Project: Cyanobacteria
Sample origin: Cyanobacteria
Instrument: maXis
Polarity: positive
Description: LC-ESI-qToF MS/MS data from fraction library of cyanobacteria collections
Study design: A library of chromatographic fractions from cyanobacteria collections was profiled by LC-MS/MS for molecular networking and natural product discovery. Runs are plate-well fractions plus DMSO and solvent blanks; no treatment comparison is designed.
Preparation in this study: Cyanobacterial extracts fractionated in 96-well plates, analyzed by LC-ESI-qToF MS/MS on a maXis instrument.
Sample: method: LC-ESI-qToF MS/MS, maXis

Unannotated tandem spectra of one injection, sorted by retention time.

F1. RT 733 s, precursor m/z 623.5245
621.8132 100; 621.7159 30
620.8521 40; 592.1799 25
583.7783 19; 582.7843 33
581.7837 26; 495.5307 19
393.4791 17; 368.4551 16
367.4476 17; 366.4335 60
365.4328 91; 355.1071 16
353.0804 19; 348.4013 29
347.3950 20; 341.4201 18
341.3804 27; 303.3747 19
284.2845 20; 227.0667 19
217.0336 20; 197.2447 17
173.1832 19

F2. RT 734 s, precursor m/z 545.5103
543.7416 35; 543.6698 84
543.3152 54; 542.8538 49
508.6937 53; 503.7491 100
502.7736 56; 476.5162 71
406.4678 54; 339.2039 62
312.9905 51; 295.0873 69
282.2718 68; 280.3518 54
266.1301 59; 244.0557 54
241.2089 76; 159.0413 47
135.0738 78; 120.1494 71

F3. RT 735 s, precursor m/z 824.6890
822.6248 7; 822.0995 8
821.0610 8; 761.1187 7
698.9724 6; 685.7858 7
673.9109 7; 661.1702 6
605.6874 8; 601.3884 7
600.7636 10; 574.7074 17
573.7120 100; 557.5466 7
552.7236 14; 551.7164 17
545.6565 8; 490.8417 7
447.1281 7; 402.4640 7
381.4581 8; 379.4660 7
363.1120 9; 353.0929 7
347.4297 9; 341.1316 7
331.3665 7; 280.3330 11
279.3365 40; 231.0802 8
227.0664 23; 217.0319 8
214.2279 9; 175.1201 7
165.1727 6; 101.0939 7

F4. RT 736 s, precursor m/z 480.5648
478.7751 58; 478.7002 72
477.7356 100; 413.4734 50
357.0806 72; 287.3449 69
286.3457 71; 265.3187 63
230.2363 42; 230.2034 65
227.0644 85; 211.0870 56
173.1655 51

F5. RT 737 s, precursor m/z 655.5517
653.6786 15; 652.7155 11
651.7338 8; 609.0224 9
595.6666 7; 591.5850 9
588.7101 7; 549.6332 7
530.7339 8; 505.3332 10
493.0494 7; 448.0158 7
401.3976 8; 397.9315 7
379.3344 15; 378.3256 23
377.3282 100; 363.0180 7
354.9935 11; 345.2870 7
343.3566 8; 321.0815 7
320.9460 7; 317.9007 7
288.2794 17; 272.7717 7
272.2492 7; 249.2081 11
248.2381 14; 227.0148 13
225.2745 7; 216.9808 7
181.1098 7; 173.0681 7
159.0026 13; 109.1226 7

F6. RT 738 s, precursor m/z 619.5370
617.6580 100; 617.6168 28
617.5763 25; 616.7569 20
615.7709 20; 615.6623 22
604.8295 17; 581.6291 36
550.6231 17; 549.6368 21
508.2950 22; 409.2603 18
367.3486 37; 366.3407 29
365.3385 73; 345.3723 38
344.3586 19; 343.3509 93
341.2917 23; 339.2821 18
334.2251 18; 323.3789 27
322.3621 29; 321.3562 58
309.3488 19; 303.3077 19
301.2900 20; 296.3420 21
289.2472 19; 279.3027 38
256.0365 17; 249.2074 28
239.2858 18; 227.0030 18
209.1756 29; 136.1442 17

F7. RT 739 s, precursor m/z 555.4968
553.8822 25; 553.5662 24
553.4479 27; 553.3780 26
552.6014 76; 529.3270 25
494.4116 24; 454.4843 29
447.4934 32; 422.8869 31
417.3999 33; 398.1577 27
388.4637 29; 340.3738 24
288.2962 31; 282.9447 29
279.1902 100; 279.1243 26
268.2982 26; 243.2051 27
227.2456 28; 226.9487 61
226.2543 31; 218.9165 30
214.9649 27; 201.9575 26
187.9591 26; 177.1605 27
174.9923 24; 159.9641 26
158.9613 32; 137.1278 28
135.0799 31; 122.1041 25
118.0715 24; 105.0680 25

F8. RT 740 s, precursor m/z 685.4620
683.8135 18; 683.7200 25
683.6335 22; 682.7225 17
682.6467 20; 671.7393 30
666.6325 16; 557.6536 14
511.5043 25; 431.0311 19
407.3399 15; 379.3545 14
364.4305 15; 361.4233 14
361.3618 29; 360.3494 27
321.2482 13; 317.3131 14
289.2494 20; 278.2494 27
277.2472 75; 265.2035 14
249.2090 82; 248.2381 33
248.2102 16; 245.2135 100
243.1967 19; 237.2426 21
237.2107 15; 235.2195 13
227.0125 25; 203.1199 13
203.0434 14; 133.0241 14

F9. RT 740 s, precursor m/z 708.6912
708.6950 52; 706.9815 40
706.7257 47; 706.6622 46
705.7596 45; 705.6680 50
704.7599 59; 664.6245 45
663.6256 100; 643.7027 45
574.6851 39; 570.7155 39
569.7206 48; 569.6168 39
495.3904 38; 459.5119 39
439.4084 47; 439.3065 37
437.2810 39; 415.5002 39
305.3575 85; 301.0818 40
235.1554 39; 227.0040 67
225.8987 37; 172.1993 40
161.1757 37; 161.0140 47
147.1533 36; 141.0815 39
137.1630 38; 136.1671 53
133.1412 49; 123.1508 51
95.1092 45; 85.8967 36

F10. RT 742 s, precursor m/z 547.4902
547.4850 15; 545.6931 18
545.6337 100; 545.5424 17
545.5021 61; 545.4335 20
545.1924 13; 544.7829 14
544.6794 39; 538.7690 14
532.6736 14; 487.1646 20
464.6678 14; 439.2625 14
425.4922 13; 422.8561 19
410.7744 13; 410.4638 15
404.3568 18; 391.1493 15
323.0558 13; 309.1132 17
305.2530 12; 256.3224 18
242.9942 13; 227.0009 15
226.9229 21; 207.2256 18
197.1864 14; 189.2129 15
166.2078 15; 158.1924 17
143.1221 15

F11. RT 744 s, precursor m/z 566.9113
564.4943 8; 563.5494 7
550.7200 9; 548.6733 9
532.4918 10; 525.6149 9
524.6569 10; 510.6852 8
492.6693 10; 478.6584 9
435.2266 9; 433.0574 8
432.0237 7; 431.0293 46
364.0192 13; 363.0187 100
350.3954 10; 345.0800 8
343.3523 16; 317.3260 7
315.3080 10; 309.2893 7
307.3355 8; 295.0107 12
291.2786 8; 291.2515 8
243.1968 9; 236.1860 11
230.1677 8; 228.0165 7
227.0096 41; 194.1604 10
177.1668 8; 159.0031 25
155.0441 7; 151.1576 8

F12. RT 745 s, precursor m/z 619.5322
617.5948 17; 616.7639 12
616.6644 10; 581.6209 9
567.9166 7; 549.6308 12
521.2884 8; 495.5188 9
452.4827 7; 433.5298 7
431.0879 7; 431.0135 7
421.0013 7; 409.2643 7
367.3596 12; 366.3400 9
363.0193 7; 359.3460 8
346.3716 9; 345.3167 12
344.3482 12; 343.3510 100
342.2938 7; 341.2901 8
333.1554 9; 324.3642 7
321.3608 14; 303.3084 14
279.3050 7; 261.2931 14
249.2114 11; 227.0090 15
216.9779 7; 206.1674 10
177.2092 7; 164.1541 8

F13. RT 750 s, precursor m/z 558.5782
556.5392 18; 556.4698 75
555.8479 20; 555.4714 100
555.3538 12; 551.3926 12
534.2774 13; 525.8781 12
498.9575 12; 498.8929 19
487.3412 12; 437.2194 13
436.2087 14; 430.9106 29
429.2944 12; 420.8814 33
408.9352 12; 367.8467 12
362.9256 30; 356.9427 11
352.8929 18; 337.3610 15
330.8455 11; 328.2837 12
317.2407 13; 290.1195 12
289.1440 12; 280.1896 13
279.1953 46; 270.9705 13
263.1226 19; 258.1998 12
230.1373 13; 226.9495 37
184.2091 12; 158.9638 21

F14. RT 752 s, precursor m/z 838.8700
838.8661 8; 836.6578 14
835.6636 8; 833.6885 7
770.8790 26; 703.8796 13
702.8921 29; 676.8861 7
634.8972 40; 621.8629 6
568.9126 7; 566.9126 58
556.3623 7; 499.9114 7
498.9244 20; 495.8744 6
469.1337 7; 431.9385 7
430.9271 27; 420.9067 6
411.2861 6; 409.1748 6
363.9521 6; 362.9402 24
359.2649 6; 351.2573 6
311.1383 7; 302.9946 6
295.9398 6; 294.9497 15
263.1393 10; 249.1603 6
227.9618 8; 226.9583 100
159.9753 6; 158.9688 14
